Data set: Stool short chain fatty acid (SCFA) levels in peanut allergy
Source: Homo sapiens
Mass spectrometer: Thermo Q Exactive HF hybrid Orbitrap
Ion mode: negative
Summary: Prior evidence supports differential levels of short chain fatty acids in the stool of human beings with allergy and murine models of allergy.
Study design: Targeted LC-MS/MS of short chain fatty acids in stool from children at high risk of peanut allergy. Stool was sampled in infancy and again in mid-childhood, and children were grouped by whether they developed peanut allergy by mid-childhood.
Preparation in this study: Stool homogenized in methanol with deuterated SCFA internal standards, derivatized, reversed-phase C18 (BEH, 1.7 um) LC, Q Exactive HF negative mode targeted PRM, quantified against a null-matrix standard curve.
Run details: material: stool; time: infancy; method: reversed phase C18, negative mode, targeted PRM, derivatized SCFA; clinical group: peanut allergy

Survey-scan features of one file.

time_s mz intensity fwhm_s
262 197.043 8.4e3 48
262 353.857 8.2e3 3
262 393.850 7.3e3 6
262 189.053 9.7e3 17
262 223.918 8.6e3 21
262 354.836 6.4e3 2
262 276.922 1.0e4 6
262 363.889 8.9e3 15
262 249.942 8.3e3 7
262 169.833 7.7e3 4
262 401.883 7.7e3 3
262 224.883 6.2e3 2
262 255.919 6.0e3 2
262 299.842 5.9e3 3
262 486.834 5.5e3 2
263 166.014 1.3e4 4
263 271.902 7.8e3 7
263 185.916 7.6e3 3
263 466.875 6.9e3 2
263 424.185 1.1e4 8
263 230.887 9.1e3 5
263 222.886 7.4e3 16
263 236.955 6.0e3 3
263 207.984 1.2e4 23
263 268.869 7.0e3 5
263 422.946 5.3e3 5
264 365.903 8.4e3 4
264 387.834 8.2e3 5
264 292.987 2.2e4 77
264 228.994 8.0e3 5
264 182.945 7.0e3 1
264 329.908 6.8e3 3
264 168.920 6.0e3 3
264 244.888 5.7e3 2
264 441.226 1.8e4 6
264 222.984 1.1e4 38
264 235.864 8.4e3 6
264 343.894 8.0e3 7
264 385.868 8.0e3 2
264 155.071 6.5e3 18
264 219.845 5.7e3 4
265 174.915 2.2e4 2
265 195.927 9.3e3 5
265 185.043 8.2e3 18
265 323.939 7.3e3 2
265 228.964 5.7e3 3
265 240.925 5.7e3 4
265 191.107 4.8e3 2
265 384.876 9.4e3 11
265 277.937 7.8e3 10
265 423.844 7.6e3 8
265 154.923 7.5e3 7
265 174.933 6.2e3 5
265 302.900 2.9e4 96
265 353.857 1.0e4 3
265 456.880 6.2e3 3
265 244.154 5.5e3 3
265 179.902 5.3e3 3
266 295.882 9.7e3 38
266 247.885 7.8e3 4
266 338.860 6.2e3 7
266 166.013 1.2e4 2
266 360.975 8.9e3 34
266 434.874 6.8e3 9
266 347.943 5.8e3 5
266 301.878 5.5e3 3
266 192.890 8.1e3 6
266 354.896 7.9e3 49
266 199.097 6.4e3 2
266 282.880 6.4e3 3
267 190.904 6.9e3 2
267 194.933 6.6e3 4
267 292.871 6.3e3 2
267 153.932 4.6e3 2
267 194.988 1.0e4 43
267 191.107 6.4e3 3
267 250.884 6.2e3 3
267 305.861 5.9e3 3
267 166.014 1.1e4 3
267 249.905 6.8e3 2
267 164.035 5.7e3 2
268 150.934 7.2e3 8
268 168.920 6.0e3 5
268 162.838 1.0e4 40
268 155.873 8.0e3 6
268 383.852 7.5e3 12
268 433.837 7.3e3 10
268 386.863 7.1e3 9
268 237.908 7.1e3 1
268 154.927 6.6e3 7
269 295.105 8.3e3 4
269 169.050 7.5e3 41
269 208.953 5.7e3 3
269 231.854 5.6e3 2
269 211.908 4.9e3 3
269 158.014 1.0e4 43
269 180.813 8.8e3 5
269 169.833 8.6e3 2
269 300.920 8.3e3 2
269 228.964 6.3e3 3
269 334.881 6.9e3 5
269 327.860 6.0e3 12
269 296.891 5.0e3 2
269 159.859 7.4e3 3
269 393.850 5.2e3 3
270 261.914 7.8e3 2
270 282.880 5.6e3 4
270 195.924 7.2e3 6
270 186.934 6.6e3 2
270 231.871 5.9e3 4
270 244.960 5.9e3 4
270 189.889 7.3e3 8
270 363.877 6.6e3 6
270 249.942 5.5e3 3
270 259.919 5.4e3 5
270 166.014 9.5e3 2
270 242.876 7.3e3 19
270 203.844 6.8e3 3
270 230.900 6.3e3 4
270 201.895 5.3e3 2
270 411.909 5.3e3 1
270 194.933 4.9e3 2
271 289.024 1.4e4 4
271 195.907 7.4e3 16
271 284.955 7.3e3 6
271 171.940 7.1e3 27
271 179.902 7.1e3 2
271 292.871 5.3e3 2
271 317.892 5.1e3 2
271 305.861 6.7e3 3
271 307.105 5.4e3 3
271 352.920 5.0e3 2
271 225.008 9.4e3 3
271 252.884 9.3e3 15
271 182.921 2.4e4 5
271 180.812 7.8e3 4
271 391.889 5.9e3 2
271 395.962 5.4e3 4
272 226.900 9.8e3 12
272 161.893 8.5e3 23
272 213.887 7.2e3 5
272 320.891 6.5e3 6
272 422.946 5.4e3 5
272 400.910 4.8e3 3
272 216.909 4.8e3 2
272 188.907 1.7e4 67
272 160.841 1.2e4 45
272 192.890 7.7e3 6
272 186.888 6.6e3 10
272 323.910 5.8e3 2
272 433.838 5.6e3 3
272 276.923 8.2e3 19
272 329.839 8.2e3 9
272 290.874 7.7e3 1
272 214.970 5.7e3 3
272 301.031 9.8e3 39
272 186.934 6.4e3 2
272 271.902 6.4e3 7
272 219.845 5.0e3 5
273 351.917 5.1e3 2
273 222.962 8.8e3 24
273 481.877 5.2e3 3
273 166.014 1.2e4 3
273 178.994 9.9e3 34
273 300.920 6.7e3 4
273 231.871 6.0e3 2
273 209.929 6.0e3 3
273 242.888 5.6e3 5
274 223.902 1.7e4 30
274 188.949 6.4e3 8
274 228.964 5.6e3 4
274 290.972 5.2e3 4
274 385.868 5.1e3 3
274 182.921 2.3e4 4
274 293.062 1.3e4 5
274 402.899 1.2e4 53
274 228.994 8.8e3 44
274 198.079 7.5e3 10
274 204.937 6.8e3 4
274 179.902 6.5e3 2
274 289.891 5.7e3 3
274 155.873 5.4e3 2
274 196.947 1.1e4 52
275 207.976 5.2e3 2
275 384.863 5.7e3 4
275 362.942 5.5e3 2
275 237.898 4.6e3 3
275 235.864 1.0e4 2
275 333.896 8.8e3 27
276 353.857 8.9e3 14
276 222.919 6.5e3 4
276 222.886 6.1e3 1
276 208.953 6.0e3 5
276 423.844 5.5e3 3
276 266.910 5.4e3 2
276 394.842 5.1e3 2
276 166.014 9.9e3 3
276 292.871 6.2e3 2
276 249.942 5.6e3 3
276 227.967 5.3e3 3
